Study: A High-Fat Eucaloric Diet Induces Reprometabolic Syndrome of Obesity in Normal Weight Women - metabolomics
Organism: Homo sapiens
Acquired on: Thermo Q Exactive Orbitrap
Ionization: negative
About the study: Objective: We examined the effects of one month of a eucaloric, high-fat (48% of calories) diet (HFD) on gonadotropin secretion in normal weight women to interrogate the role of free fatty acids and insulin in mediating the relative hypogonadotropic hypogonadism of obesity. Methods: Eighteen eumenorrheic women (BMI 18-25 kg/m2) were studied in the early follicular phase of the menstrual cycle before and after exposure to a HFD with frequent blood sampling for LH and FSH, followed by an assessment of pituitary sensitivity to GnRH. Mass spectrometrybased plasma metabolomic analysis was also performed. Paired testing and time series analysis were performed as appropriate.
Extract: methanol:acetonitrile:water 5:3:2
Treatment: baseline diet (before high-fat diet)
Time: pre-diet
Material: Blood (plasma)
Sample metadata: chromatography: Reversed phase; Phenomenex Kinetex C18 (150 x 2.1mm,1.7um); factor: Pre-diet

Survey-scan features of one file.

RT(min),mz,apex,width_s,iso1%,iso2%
4.46,77.013,1.3e4,4,-,-
4.47,100.998,2.0e5,4,-,-
4.47,99.990,3.3e4,4,-,-
4.48,187.097,1.3e4,16,-,-
4.48,165.018,1.6e4,31,-,-
4.49,117.931,1.6e4,7,-,-
4.49,109.014,1.3e4,7,-,-
4.50,80.000,1.5e4,9,-,-
4.52,269.861,2.1e4,5,-,-
4.52,117.020,1.3e4,13,-,-
4.54,272.861,2.0e4,17,-,-
4.54,159.030,1.3e4,4,-,-
4.55,270.860,1.4e4,3,-,-
4.59,247.886,1.5e4,23,-,-
4.59,109.014,1.3e4,5,-,-
4.60,183.040,1.4e4,12,-,-
4.61,172.997,1.7e4,13,-,-
4.61,150.946,1.7e4,19,-,-
4.61,172.964,1.3e4,4,-,-
4.62,100.925,1.4e4,10,-,-
4.62,171.498,1.3e4,9,-,-
4.63,118.926,2.3e5,9,-,-
4.63,172.965,1.4e4,4,-,-
4.63,117.931,1.4e4,9,-,-
4.63,258.923,1.4e4,11,-,-
4.66,137.023,1.6e4,7,-,-
4.66,311.014,1.4e4,8,-,-
4.69,80.000,1.6e4,2,-,-
4.69,118.003,1.4e4,3,-,-
4.69,124.003,1.4e4,14,-,-
4.69,119.060,1.3e4,4,-,-
4.70,100.998,1.3e5,3,-,-
4.70,117.931,1.3e4,11,-,-
4.72,311.902,1.4e4,11,-,-
4.73,197.067,1.5e4,21,-,-
4.73,183.040,1.4e4,7,-,-
4.73,172.949,1.4e4,24,-,-
4.73,172.965,1.3e4,4,-,-
4.76,100.998,1.7e5,9,-,-
4.76,80.000,1.7e4,10,-,-
4.78,118.926,2.1e5,3,-,-
4.86,128.071,1.3e4,5,-,-
4.87,115.002,1.8e4,5,-,-
4.92,115.002,1.4e4,2,-,-
4.94,212.917,1.3e4,8,-,-
